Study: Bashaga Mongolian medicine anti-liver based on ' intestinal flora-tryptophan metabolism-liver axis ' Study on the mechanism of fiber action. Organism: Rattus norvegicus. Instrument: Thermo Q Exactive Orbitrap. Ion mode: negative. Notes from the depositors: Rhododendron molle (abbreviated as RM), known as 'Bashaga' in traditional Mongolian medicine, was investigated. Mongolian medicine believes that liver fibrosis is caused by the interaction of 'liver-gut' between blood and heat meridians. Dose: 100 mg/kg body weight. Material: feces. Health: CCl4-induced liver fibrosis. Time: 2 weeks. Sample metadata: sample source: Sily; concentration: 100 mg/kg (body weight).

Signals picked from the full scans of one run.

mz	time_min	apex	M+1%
186.973	1.20	5.9e4	-
156.962	1.24	2.6e5	-
246.886	1.24	8.9e4	-
185.903	1.24	4.2e4	-
116.920	1.27	4.4e5	-
178.977	1.27	3.8e5	-
173.925	1.27	3.6e5	-
492.895	1.27	3.4e5	-
100.932	1.27	2.8e5	-
129.935	1.27	2.7e5	-
508.870	1.27	2.5e5	-
356.923	1.27	2.5e5	-
252.891	1.27	1.5e5	-
457.874	1.27	1.5e5	-
113.925	1.27	1.3e5	-
261.076	1.27	1.2e5	-
622.851	1.27	1.2e5	-
117.918	1.27	9.3e4	-
260.079	1.27	8.5e4	-
477.922	1.27	8.2e4	-
133.922	1.27	7.6e4	-
291.029	1.27	6.4e4	-
275.056	1.27	6.3e4	-
163.940	1.27	4.9e4	-
118.931	1.27	3.3e4	-
326.902	1.31	4.9e5	-
316.948	1.31	4.8e5	-
416.883	1.31	4.3e5	-
410.864	1.31	3.9e5	-
462.877	1.31	3.4e5	-
411.880	1.31	3.1e5	-
400.909	1.31	2.8e5	-
432.857	1.31	2.8e5	-
568.831	1.31	2.3e5	-
427.854	1.31	2.0e5	-
478.851	1.31	1.9e5	-
343.892	1.31	1.8e5	-
244.937	1.31	1.3e5	-
213.085	1.31	1.3e5	-
145.097	1.31	1.2e5	-
524.846	1.31	8.9e4	-
259.930	1.31	7.5e4	-
366.869	1.31	7.1e4	-
463.893	1.31	6.8e4	-
262.919	1.31	4.8e4	-
429.853	1.31	4.4e4	-
190.928	1.35	4.7e5	-
154.061	1.35	3.2e5	-
196.946	1.35	3.1e5	-
145.949	1.35	2.2e5	-
365.886	1.35	2.0e5	-
281.924	1.35	1.7e5	-
297.899	1.35	1.7e5	-
197.962	1.35	1.6e5	-
258.916	1.35	1.6e5	-
265.950	1.35	1.5e5	-
381.861	1.35	1.4e5	-
184.915	1.35	1.2e5	-
342.878	1.35	1.1e5	-
333.938	1.35	8.5e4	-
443.829	1.35	8.4e4	-
200.965	1.35	6.4e4	-
359.868	1.35	6.2e4	-
200.889	1.35	5.8e4	-
102.955	1.35	5.7e4	-
194.924	1.35	4.1e4	-
110.969	1.35	3.4e4	-
205.915	1.38	4.1e4	-
104.034	1.42	2.5e5	-
239.903	1.42	2.1e5	-
183.912	1.42	2.0e5	-
162.939	1.42	2.0e5	-
172.957	1.42	1.2e5	-
154.946	1.42	1.2e5	-
201.905	1.42	1.1e5	-
124.006	1.46	5.0e5	-
145.061	1.46	3.7e5	-
289.140	1.46	2.9e5	11
119.946	1.46	2.3e5	-
175.071	1.46	1.3e5	-
209.140	1.46	9.6e4	-
181.897	1.46	9.3e4	-
229.874	1.46	8.0e4	-
121.943	1.46	7.3e4	-
307.151	1.46	5.9e4	-
321.087	1.46	5.1e4	-
174.886	1.46	4.9e4	-
259.120	1.46	3.7e4	-
216.044	1.46	3.2e4	-
168.027	1.49	4.3e5	-
231.023	1.49	3.7e5	-
164.835	1.49	3.7e5	-
204.004	1.49	3.6e5	-
214.048	1.49	3.5e5	-
221.842	1.49	3.3e5	-
241.011	1.49	3.0e5	-
317.146	1.49	1.6e5	-
381.108	1.49	1.4e5	-
285.963	1.49	9.6e4	-
123.901	1.49	9.2e4	-
